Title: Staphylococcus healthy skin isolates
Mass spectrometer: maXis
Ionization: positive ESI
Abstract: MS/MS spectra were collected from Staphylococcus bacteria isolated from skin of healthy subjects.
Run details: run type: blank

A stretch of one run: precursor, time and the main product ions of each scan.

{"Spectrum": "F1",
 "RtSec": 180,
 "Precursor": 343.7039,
 "peak_list": [[229.1564, 100], [116.0714, 27], [214.1176, 27], [229.1268, 26], [230.1400, 24], [224.1022, 20], [213.0816, 20], [112.0890, 18], [164.1211, 18], [231.1242, 18], [140.1471, 17], [217.1442, 17], [225.1442, 16], [215.0681, 14], [255.0650, 14], [140.0970, 14], [233.0872, 13], [231.1701, 11], [247.1156, 11], [298.8959, 11], [311.1859, 11], [216.0471, 11], [245.1290, 11], [266.1579, 10], [163.0786, 10], [186.0570, 10], [103.0209, 10], [306.0434, 10], [279.1974, 9], [156.0809, 9], [184.1497, 9], [187.0954, 9], [186.1315, 9]]}

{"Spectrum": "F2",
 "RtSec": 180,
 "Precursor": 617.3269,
 "peak_list": [[617.3185, 100], [211.1434, 36], [316.1854, 34], [244.1255, 20], [341.1701, 19], [284.1332, 18], [245.1161, 15], [285.1386, 15], [183.1454, 15], [235.1168, 14], [155.0827, 13], [184.1444, 13], [229.1469, 12], [506.2043, 11], [217.1384, 11], [251.1410, 10], [419.2338, 10], [226.1526, 10], [265.1707, 10], [418.2021, 10], [266.1183, 9], [217.0747, 9], [267.1265, 9], [363.1789, 9], [430.2318, 9], [293.1584, 9], [274.1472, 8], [400.1286, 8], [252.1791, 8], [314.6588, 8], [302.1539, 8], [399.2039, 8], [404.1770, 8], [214.1272, 8], [316.1447, 8], [444.2341, 8]]}

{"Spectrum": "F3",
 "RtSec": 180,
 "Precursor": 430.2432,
 "peak_list": [[430.2412, 100], [217.1319, 76], [230.1106, 70], [216.1239, 52], [243.1388, 50], [300.1909, 46], [359.2064, 29], [245.1303, 22], [115.0811, 19], [231.1244, 18], [337.1907, 18], [176.0736, 17], [371.2237, 17], [370.2349, 17], [264.1664, 16], [231.0975, 16], [391.2370, 16], [369.2632, 15], [226.1461, 13], [319.1133, 13], [347.1489, 13], [396.2332, 13], [383.1176, 13], [235.1445, 12], [346.1461, 12], [156.0866, 12], [219.0863, 12], [247.1524, 12], [392.2454, 12], [260.1014, 11], [246.0869, 11], [420.7306, 11], [176.0983, 11], [244.1295, 11], [390.0684, 11], [252.1197, 10]]}

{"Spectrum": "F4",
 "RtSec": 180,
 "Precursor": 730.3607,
 "peak_list": [[728.3911, 100], [730.3504, 96], [244.1666, 65], [115.0906, 35], [344.1961, 30], [217.1072, 29], [256.1445, 29], [266.1333, 28], [410.1892, 28], [484.2785, 27], [217.1425, 26], [313.1916, 25], [392.1644, 25], [183.1512, 24], [411.1849, 24], [245.1734, 23], [276.1559, 23], [576.7939, 23], [221.0934, 23], [414.2280, 22], [315.1774, 22], [428.2210, 22], [514.2791, 22], [629.3262, 22], [110.0750, 21], [375.1537, 21], [391.2328, 21], [422.1729, 21], [98.0599, 20], [230.1149, 20], [594.2612, 20], [148.0535, 20], [728.6956, 19], [357.1225, 19], [631.8521, 19], [176.0863, 18]]}

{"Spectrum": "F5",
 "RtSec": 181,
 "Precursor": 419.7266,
 "peak_list": [[230.1133, 100], [365.2131, 12], [252.1326, 11], [217.1337, 8], [337.2266, 8], [218.1365, 8], [230.0628, 7], [245.1221, 6], [213.0876, 6], [155.0849, 6], [231.1184, 6], [183.1429, 5], [106.0472, 5], [366.2208, 5], [365.1780, 5], [305.6678, 4], [235.1113, 4], [399.1924, 4], [235.1400, 4], [371.1974, 4], [261.0703, 3], [261.1290, 3], [213.0576, 3], [284.1802, 3], [368.1598, 3], [120.0879, 3], [253.1264, 3], [133.0610, 3], [181.0973, 3], [185.1564, 3], [167.1162, 3], [270.1290, 3], [232.1022, 3], [246.1282, 3], [284.1219, 3], [403.1786, 3]]}

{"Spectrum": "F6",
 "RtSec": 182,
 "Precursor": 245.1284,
 "peak_list": [[245.1324, 100], [197.1324, 30], [154.0721, 11], [98.0501, 10], [200.1270, 9], [154.0402, 8], [99.0086, 4]]}

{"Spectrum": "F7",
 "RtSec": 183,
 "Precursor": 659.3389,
 "peak_list": [[659.3376, 100], [344.1823, 52], [227.1041, 24], [169.0990, 16], [199.1055, 14], [491.2420, 11], [245.1111, 10], [316.1596, 10], [341.1808, 9], [345.1905, 9], [245.1337, 9], [229.1194, 8], [244.1174, 8], [560.2849, 6], [588.3034, 6], [278.1488, 6], [270.1545, 6], [341.1346, 5], [328.2218, 5], [383.1967, 5], [362.1110, 5], [230.1220, 5], [473.2303, 5], [141.0980, 5], [217.1380, 4], [298.1554, 4], [342.1736, 4], [317.1595, 4], [237.0424, 4], [367.1207, 4], [231.1096, 4], [557.2791, 4], [283.1293, 4], [413.2234, 4], [492.2657, 4], [531.2582, 4]]}

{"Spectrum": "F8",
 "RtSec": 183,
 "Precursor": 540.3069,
 "peak_list": [[215.1394, 100], [200.1383, 56], [228.1334, 39], [216.1404, 16], [201.1430, 11], [308.1947, 11], [316.1884, 8], [183.1143, 7], [391.2356, 5], [229.1382, 5], [183.1434, 5], [294.1800, 5], [195.1140, 4], [325.1879, 4], [392.2356, 4], [409.2377, 4], [230.1177, 4], [537.2922, 4], [167.1188, 3], [312.1829, 3], [493.2766, 3], [537.3145, 3], [365.2191, 2], [329.2181, 2], [228.0875, 2], [313.1965, 2], [313.1395, 2], [538.2899, 2]]}

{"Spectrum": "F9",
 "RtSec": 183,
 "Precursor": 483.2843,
 "peak_list": [[215.1378, 100], [216.1397, 14], [391.2462, 10], [409.2488, 10], [211.1154, 10], [474.2813, 9], [183.1463, 8], [316.1884, 8], [316.1690, 7], [312.1888, 6], [325.2151, 6], [199.1015, 6], [215.0954, 6], [331.1788, 5], [262.1841, 5], [381.2181, 5], [214.0956, 5], [410.2046, 5], [412.7060, 5], [408.1451, 4], [184.1118, 4], [209.0882, 4], [148.0673, 4], [294.1831, 4], [365.2148, 4], [242.1384, 4], [229.1481, 4], [409.2124, 4], [317.1941, 3], [337.1322, 3], [437.1768, 3], [479.3183, 3], [211.1484, 3], [334.9327, 3], [339.0960, 3], [193.1026, 3]]}

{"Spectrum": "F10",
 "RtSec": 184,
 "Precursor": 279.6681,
 "peak_list": [[120.0811, 100], [166.0895, 48], [199.1454, 37], [171.1488, 31], [263.1412, 31], [183.1362, 16], [200.1527, 14], [180.1032, 14], [203.1316, 12], [182.1209, 11], [201.1227, 10], [166.0534, 10], [167.0896, 9], [278.1053, 9], [267.1456, 9], [121.0778, 8], [229.0878, 7], [218.1276, 6], [189.0760, 6], [232.1190, 5]]}

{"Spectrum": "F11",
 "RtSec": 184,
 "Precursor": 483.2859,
 "peak_list": [[215.1384, 100], [316.1863, 27], [216.1379, 15], [183.1427, 9], [216.1177, 8], [409.2449, 8], [317.1950, 8], [426.2584, 7], [211.1527, 6], [290.1291, 6], [229.1620, 6], [393.2459, 6], [294.1779, 6], [343.1980, 5], [383.1696, 5], [361.2094, 5], [222.0992, 5], [267.1608, 5], [169.0654, 5], [409.2034, 5], [475.2255, 5], [86.1008, 5], [266.1580, 5], [421.2816, 5], [202.1243, 4], [259.1060, 4], [465.1768, 4], [170.0651, 4], [199.0923, 4], [285.1585, 4], [184.1573, 4], [269.1182, 4], [360.1335, 4], [268.1483, 4], [280.2135, 4], [423.2533, 4]]}

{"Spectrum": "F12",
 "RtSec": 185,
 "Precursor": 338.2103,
 "peak_list": [[116.0721, 100], [237.1360, 53], [166.0577, 23], [165.0803, 21], [261.1182, 20], [185.0945, 16], [118.0798, 15], [117.0439, 14], [156.1074, 13], [215.1512, 13], [325.2422, 12], [128.0657, 11], [142.0857, 11], [110.0718, 10], [287.1768, 10], [331.1352, 10], [318.1314, 10], [279.1460, 9], [117.0764, 9], [220.1027, 9], [229.1365, 9], [238.1120, 9], [286.1504, 9], [217.0721, 8], [332.2047, 8], [208.1367, 8], [331.2225, 7], [233.1666, 7], [251.1315, 5], [248.0257, 4], [308.9450, 3]]}

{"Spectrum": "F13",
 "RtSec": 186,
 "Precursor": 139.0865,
 "peak_list": [[139.0842, 100], [122.0724, 10], [121.0832, 8], [109.0792, 7], [121.0649, 6], [95.8804, 5], [109.0576, 5]]}

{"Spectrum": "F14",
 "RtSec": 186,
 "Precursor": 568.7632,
 "peak_list": [[230.1048, 100], [284.1203, 80], [186.1255, 77], [214.1073, 71], [397.2009, 50], [201.1174, 35], [429.2362, 35], [299.1088, 33], [330.1514, 32], [229.0355, 26], [284.1756, 25], [230.0203, 24], [396.1624, 24], [443.1449, 24], [496.2633, 24], [454.1219, 21], [312.1479, 21], [294.2061, 20], [153.0672, 20], [229.1132, 20], [189.0822, 19], [241.1237, 19], [207.1450, 19], [215.1221, 19], [441.2529, 18], [325.2104, 18], [90.0594, 18], [304.1530, 18], [185.1540, 17], [187.0752, 17], [213.0659, 17], [339.1827, 17], [412.2157, 17], [566.3222, 17], [102.0567, 16], [256.1046, 16]]}

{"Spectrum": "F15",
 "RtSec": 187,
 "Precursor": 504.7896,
 "peak_list": [[230.1125, 100], [226.1203, 16], [229.1548, 5], [213.0853, 5], [231.1136, 5], [438.2716, 4], [339.1945, 3], [101.0712, 3], [468.2426, 3], [469.2449, 2], [329.1795, 2], [243.1459, 2], [340.2009, 2], [230.0378, 2], [325.1913, 2], [84.0452, 2]]}

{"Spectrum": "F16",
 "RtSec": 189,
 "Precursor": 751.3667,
 "peak_list": [[751.3630, 100], [489.2390, 53], [263.1426, 42], [326.1711, 19], [343.1965, 19], [261.1194, 18], [169.1349, 16], [197.1302, 15], [360.1851, 14], [264.1421, 13], [588.2495, 13], [711.9234, 12], [233.1231, 11], [489.1119, 11], [308.1406, 10], [711.9622, 10], [120.0619, 10], [292.1100, 10], [505.2131, 10], [588.3052, 9], [462.2475, 9], [430.0773, 9], [537.2963, 9], [169.1095, 8], [207.1279, 8], [293.1192, 8], [210.0974, 8], [236.1499, 8], [542.3105, 8], [342.1944, 8], [345.1340, 7], [200.1424, 7], [226.1046, 7], [233.1011, 7], [461.2333, 7], [617.2689, 7]]}

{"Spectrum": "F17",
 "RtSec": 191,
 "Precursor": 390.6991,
 "peak_list": [[171.1140, 100], [116.0704, 24], [143.1187, 17], [260.1971, 15], [170.0417, 15], [330.0999, 11], [346.0748, 10], [245.1287, 10], [344.1571, 10], [351.0679, 10], [215.1336, 10], [217.0957, 10], [117.0733, 9], [129.0972, 9], [304.1472, 9], [227.1619, 9], [185.1269, 9], [209.1233, 9], [87.9563, 9], [227.0771, 9], [290.1839, 8], [314.1443, 8], [322.1197, 8], [338.1057, 8], [263.1349, 8], [216.1475, 8], [204.0816, 7], [217.1273, 7], [389.1975, 7], [209.1088, 7], [245.1060, 7], [353.1060, 7], [356.1232, 7], [176.0821, 7], [229.1547, 7], [198.0388, 6]]}

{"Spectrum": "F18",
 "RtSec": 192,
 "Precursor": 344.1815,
 "peak_list": [[116.0724, 100], [251.1584, 81], [86.0991, 43], [229.1526, 42], [116.0459, 36], [212.1081, 35], [178.0957, 34], [110.0714, 31], [110.0431, 30], [231.1559, 26], [293.1790, 25], [183.0787, 24], [249.0540, 22], [166.0535, 21], [325.2598, 18], [183.1492, 18], [249.1049, 16], [123.1204, 16], [180.1494, 15], [234.1194, 15], [178.1419, 14], [339.0730, 14], [342.0517, 14], [233.0951, 12], [300.0942, 11], [221.1104, 9], [261.1387, 8]]}

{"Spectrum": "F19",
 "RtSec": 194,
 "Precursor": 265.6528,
 "peak_list": [[86.0975, 100], [132.1094, 63], [155.0818, 53], [127.0827, 46], [229.1550, 45], [256.1458, 35], [115.0796, 27], [243.1480, 24], [87.1017, 24], [218.1365, 21], [121.0656, 20], [261.1491, 20], [243.1294, 18], [120.0864, 17], [229.1118, 15], [230.1508, 15], [128.0842, 15], [137.0827, 14], [245.1257, 14], [155.0428, 12], [255.7906, 12], [257.1483, 12], [175.0560, 9], [258.1922, 8], [120.0710, 6], [233.0488, 4]]}

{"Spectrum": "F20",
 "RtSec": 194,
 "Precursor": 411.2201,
 "peak_list": [[272.1586, 100], [241.0862, 88], [169.1288, 76], [167.0831, 29], [213.0846, 28], [409.2056, 19], [367.2249, 18], [242.0818, 17], [385.2185, 15], [291.1721, 15], [204.1204, 14], [215.0853, 14], [197.1136, 13], [155.0841, 13], [289.1768, 12], [338.1143, 12], [213.1589, 12], [215.1372, 12], [169.1029, 12], [227.1740, 11], [116.0697, 11], [215.1264, 11], [102.0483, 11], [170.1362, 10], [195.1162, 10], [254.1449, 10], [209.0894, 10], [332.1775, 10], [158.0974, 10], [169.0809, 10], [195.0654, 10], [195.0381, 10], [104.0474, 10], [185.1575, 10], [230.1190, 10], [339.1437, 10]]}

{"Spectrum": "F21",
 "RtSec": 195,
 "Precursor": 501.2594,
 "peak_list": [[230.1129, 100], [215.1361, 24], [231.1136, 23], [337.2234, 13], [116.0720, 11], [301.1930, 9], [243.1076, 8], [233.1282, 8], [173.1266, 7], [213.0784, 7], [252.1348, 7], [216.1427, 7], [399.2074, 6], [453.2494, 6], [186.0596, 5], [214.0725, 5], [426.2419, 5], [261.1105, 5], [184.1067, 5], [340.1678, 5], [197.1537, 5], [217.1362, 5], [365.2188, 5], [117.0690, 5], [201.1090, 5], [358.1449, 4], [118.0718, 4], [214.1328, 4], [229.1792, 4], [284.2040, 4], [331.1599, 4], [409.1579, 4], [185.0934, 4], [234.1364, 4], [449.1985, 4], [232.1302, 4]]}

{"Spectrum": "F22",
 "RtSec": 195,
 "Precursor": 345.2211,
 "peak_list": [[229.1550, 100], [251.1496, 67], [223.1546, 27], [110.0709, 22], [116.0712, 14], [230.1563, 9], [252.1506, 7], [224.1602, 7], [178.1312, 7], [206.1276, 4], [86.0940, 3], [183.1450, 3], [211.1456, 3], [343.1781, 2], [231.1598, 2], [324.2342, 2], [138.0686, 2], [166.0799, 2]]}

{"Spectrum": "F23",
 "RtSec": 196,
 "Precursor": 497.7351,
 "peak_list": [[116.0713, 100], [136.0749, 16], [233.1215, 13], [230.1169, 11], [230.0763, 10], [376.1850, 10], [117.0759, 9], [185.0581, 8], [247.0945, 7], [460.1781, 7], [261.1002, 7], [328.1281, 6], [279.1418, 6], [359.1364, 5], [358.1429, 5], [358.1263, 4], [443.1930, 4], [261.1328, 4], [317.1244, 4], [443.1556, 4], [341.1049, 4], [101.0607, 4], [248.0862, 4], [488.6993, 4], [104.0417, 4], [408.1878, 4], [198.0954, 4], [341.1386, 4], [495.2189, 4], [328.1062, 3], [226.0844, 3], [294.1307, 3], [390.1737, 3], [490.1985, 3], [346.1089, 3], [289.1567, 3]]}

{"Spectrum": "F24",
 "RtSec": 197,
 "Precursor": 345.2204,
 "peak_list": [[251.1488, 100], [229.1561, 57], [110.0721, 27], [136.0736, 23], [230.1600, 23], [223.1522, 18], [116.0673, 17], [178.1290, 15], [199.0695, 14], [103.0611, 14], [263.1329, 10], [183.1195, 10], [229.1149, 9], [246.0797, 9], [233.1391, 9], [118.0755, 9], [198.1389, 9], [98.0248, 9], [179.1346, 8], [302.2054, 8], [163.0764, 8], [330.1513, 8], [183.1561, 7], [207.1347, 7], [216.1064, 7], [235.0721, 7], [327.1069, 7], [236.1057, 7], [234.1218, 7], [250.0673, 6], [244.1414, 6], [312.1183, 6], [226.1346, 6], [115.9724, 6], [168.0620, 6], [331.1032, 6]]}

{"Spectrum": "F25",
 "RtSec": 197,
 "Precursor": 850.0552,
 "peak_list": [[808.0000, 100], [850.0546, 39], [808.9918, 24], [807.8818, 13], [245.9420, 9], [675.9651, 9], [292.9313, 8], [318.9323, 7], [731.3214, 7], [676.0242, 7], [523.9620, 6], [401.8859, 6], [415.2296, 6], [610.8209, 6], [488.1816, 6], [246.1367, 5], [587.1237, 5], [599.2535, 5], [238.9452, 5], [244.1247, 5], [389.9594, 5], [563.9408, 5], [321.0954, 5], [173.9932, 5], [254.9821, 5], [468.2603, 5], [290.0861, 5], [380.0245, 5], [808.8815, 5], [332.1373, 5], [635.9639, 5], [696.0062, 5], [212.8800, 4], [359.9449, 4], [378.1270, 4], [489.1760, 4]]}

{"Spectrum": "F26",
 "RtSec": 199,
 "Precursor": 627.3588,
 "peak_list": [[229.1573, 100], [215.1403, 43], [217.1338, 43], [328.2005, 43], [300.0861, 35], [525.7593, 34], [211.1465, 32], [376.1343, 32], [383.2260, 28], [230.1233, 28], [262.1089, 26], [225.1125, 26], [314.1896, 26], [384.2344, 26], [286.0811, 25], [378.1580, 25], [409.1037, 25], [205.0939, 24], [478.1053, 24], [197.0928, 24], [215.0916, 24], [531.2719, 24], [133.0453, 23], [325.1733, 23], [486.1956, 23], [213.0892, 22], [384.1884, 21], [285.0843, 21], [271.1391, 20], [360.1969, 20], [624.0244, 20], [281.0876, 20], [427.2784, 20], [315.0946, 19], [327.2046, 19], [399.2601, 19]]}

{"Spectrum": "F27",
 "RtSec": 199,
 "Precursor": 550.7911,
 "peak_list": [[230.1124, 100], [231.1156, 14], [263.1377, 13], [235.1438, 11], [245.1284, 10], [365.2185, 9], [183.1512, 9], [337.2218, 8], [217.1355, 7], [136.0741, 7], [252.1324, 6], [213.0913, 6], [360.1895, 5], [214.0925, 3], [349.1951, 3], [116.0718, 3], [497.2654, 3], [264.1486, 3], [399.1993, 2], [338.2273, 2], [268.1724, 2], [507.2510, 2], [269.1585, 2], [400.2147, 2]]}

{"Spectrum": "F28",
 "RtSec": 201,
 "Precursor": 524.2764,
 "peak_list": [[229.1555, 100], [245.1109, 80], [199.1412, 59], [171.1518, 42], [296.1823, 32], [342.1884, 31], [217.1222, 30], [246.1143, 25], [425.6970, 23], [373.2000, 17], [400.1978, 17], [172.1551, 16], [355.1688, 16], [268.1630, 16], [201.1449, 15], [479.2661, 15], [425.1957, 15], [454.9317, 15], [213.1195, 14], [375.2419, 14], [169.1050, 14], [209.0927, 14], [208.1059, 14], [427.2166, 13], [263.0575, 13], [480.2549, 13], [456.2769, 13], [519.2321, 13], [244.1639, 13], [230.1596, 12], [504.0556, 12], [280.1681, 12]]}

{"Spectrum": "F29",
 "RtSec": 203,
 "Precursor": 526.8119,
 "peak_list": [[229.1564, 100], [199.1485, 39], [284.1990, 37], [393.2221, 30], [197.0995, 19], [204.0964, 17], [355.1994, 17], [187.1077, 16], [213.1551, 16], [243.1550, 16], [184.0851, 16], [100.0779, 15], [287.2096, 14], [116.0699, 14], [410.2725, 14], [155.0868, 14], [314.1774, 13], [338.2245, 13], [477.7020, 13], [348.1935, 13], [429.2143, 13], [339.2068, 13], [197.1274, 12], [273.1468, 12], [273.1772, 12], [147.0735, 12], [192.1150, 12], [159.9698, 12], [195.1177, 12], [124.0802, 12], [336.2034, 12], [405.2021, 12], [445.2458, 12], [248.1068, 11], [267.1508, 11], [380.2172, 11]]}

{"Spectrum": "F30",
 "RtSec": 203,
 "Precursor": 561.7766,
 "peak_list": [[230.1098, 100], [235.1512, 54], [235.0977, 35], [527.2725, 34], [183.1497, 33], [231.1204, 30], [219.1456, 29], [520.1924, 28], [263.1390, 27], [155.0688, 27], [284.1140, 27], [263.1142, 25], [136.0651, 25], [344.1434, 24], [238.1292, 24], [468.2489, 23], [362.2024, 22], [384.2099, 20], [246.1316, 20], [484.2593, 20], [167.1207, 19], [428.1617, 18], [507.2114, 18], [226.1134, 18], [293.0986, 18], [348.8058, 18], [104.0546, 18], [296.1440, 17], [359.2024, 17], [252.1398, 17], [217.1349, 17], [507.2344, 17], [263.0560, 16], [129.1038, 16], [455.2271, 16], [457.2349, 16]]}

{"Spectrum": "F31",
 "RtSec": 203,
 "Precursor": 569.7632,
 "peak_list": [[230.1133, 100], [326.1262, 35], [309.1465, 34], [235.1209, 31], [346.1476, 28], [342.1737, 27], [242.0669, 26], [201.1252, 25], [231.1201, 24], [327.1960, 23], [213.0946, 23], [525.2548, 22], [186.0242, 20], [261.0785, 20], [246.1110, 20], [229.1599, 20], [310.1357, 20], [353.1833, 20], [378.9839, 20], [526.1473, 20], [298.7212, 19], [527.7449, 19], [468.2455, 19], [567.2857, 18], [319.6668, 18], [212.1364, 17], [287.1332, 17], [288.1933, 17], [390.1865, 17], [526.2271, 17], [568.2168, 17], [313.1057, 16], [197.1276, 16], [209.1167, 16], [252.1091, 16], [296.1846, 16]]}

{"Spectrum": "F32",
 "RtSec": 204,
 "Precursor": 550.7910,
 "peak_list": [[230.1148, 100], [231.1162, 15], [263.1420, 14], [245.1277, 11], [235.1411, 10], [337.2291, 9], [365.2198, 6], [184.1527, 4], [507.2617, 4], [252.1362, 4], [133.0561, 4], [497.2581, 4], [399.1921, 4], [376.1842, 4], [213.0858, 3], [183.1508, 3], [360.1986, 3], [229.1498, 3], [136.0796, 3], [497.2880, 3], [217.1328, 3], [343.1963, 2]]}

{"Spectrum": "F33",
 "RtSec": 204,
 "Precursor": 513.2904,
 "peak_list": [[245.1135, 100], [171.1489, 14], [199.1435, 12], [342.1855, 12], [217.1319, 9], [227.1009, 9], [200.1476, 8], [246.1167, 7], [455.2685, 5], [456.2554, 5], [414.2189, 4], [245.0575, 4], [355.1605, 4], [472.2823, 4], [356.1451, 4], [126.0557, 4], [229.1574, 4], [167.1226, 4], [487.2258, 3], [183.1437, 3], [374.1694, 3], [353.0586, 3], [196.1004, 3], [414.6626, 3], [148.0636, 3], [342.1137, 3], [510.2429, 3], [261.1531, 3], [294.1866, 3], [414.1895, 3], [102.0562, 3], [166.0814, 3], [382.1137, 3], [427.2500, 3], [181.1006, 3], [213.1251, 3]]}

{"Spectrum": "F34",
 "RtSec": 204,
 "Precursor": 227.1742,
 "peak_list": [[227.1781, 100], [86.0992, 25], [182.1525, 18], [114.0925, 15], [169.0963, 14], [199.1756, 13], [203.0509, 12], [181.1048, 10], [181.0702, 9]]}

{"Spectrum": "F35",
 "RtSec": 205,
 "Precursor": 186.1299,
 "peak_list": [[186.1301, 100], [163.1155, 27], [164.1195, 27], [181.1209, 27], [176.0569, 16], [161.9733, 13], [162.0902, 11], [181.9574, 8], [175.1177, 6]]}

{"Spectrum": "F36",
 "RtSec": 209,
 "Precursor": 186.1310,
 "peak_list": [[186.1292, 100], [164.1156, 30], [163.1207, 23], [125.0980, 23], [144.1002, 22], [145.0873, 20], [163.0939, 18], [163.9653, 16], [157.1274, 16], [129.0443, 7]]}

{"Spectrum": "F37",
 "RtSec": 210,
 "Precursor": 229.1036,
 "peak_list": [[181.0975, 100], [97.0628, 24], [107.0509, 24], [141.1075, 22], [109.1035, 18], [186.9929, 12], [222.0980, 5]]}

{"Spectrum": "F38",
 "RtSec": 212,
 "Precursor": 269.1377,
 "peak_list": [[269.1378, 100], [211.1409, 24], [166.1299, 12], [197.1075, 9], [230.0288, 8], [135.1125, 6], [229.1594, 5]]}

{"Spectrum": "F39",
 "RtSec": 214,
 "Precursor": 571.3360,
 "peak_list": [[344.1813, 100], [199.1411, 52], [171.1515, 41], [118.0860, 34], [199.1089, 27], [227.1053, 24], [345.1840, 20], [245.1186, 17], [455.2612, 17], [217.1330, 16], [474.7401, 14], [475.2297, 13], [342.1521, 13], [342.1814, 12], [230.1161, 12], [397.1800, 11], [472.2349, 10], [200.1490, 9], [172.1374, 9], [474.6945, 9], [229.1608, 9], [366.1876, 9], [200.1149, 8], [199.0868, 8], [326.1870, 8], [209.1112, 7], [344.1030, 7], [473.2441, 7], [427.2781, 7], [358.2201, 7], [562.8436, 7], [209.0897, 6], [563.8229, 6], [508.2579, 6], [183.1101, 6], [246.1275, 6]]}

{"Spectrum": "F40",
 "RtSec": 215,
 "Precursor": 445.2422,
 "peak_list": [[229.1541, 100], [263.1380, 78], [383.2251, 76], [235.1438, 49], [245.1255, 33], [399.2075, 30], [286.1795, 22], [264.1416, 18], [384.2287, 18], [217.1323, 17], [155.0783, 13], [173.1281, 13], [360.1915, 12], [400.1794, 10], [136.0703, 9], [265.1386, 9], [230.1532, 9], [116.0692, 8], [235.0778, 8], [246.1357, 8], [266.0974, 7], [314.1899, 7], [399.1498, 7], [257.1258, 7], [392.1968, 6], [167.0762, 6], [300.1327, 6], [371.2034, 6], [226.1558, 5], [269.1623, 5], [240.1776, 5], [371.1538, 5], [285.1348, 5], [285.1628, 5], [393.2168, 5], [236.1159, 5]]}
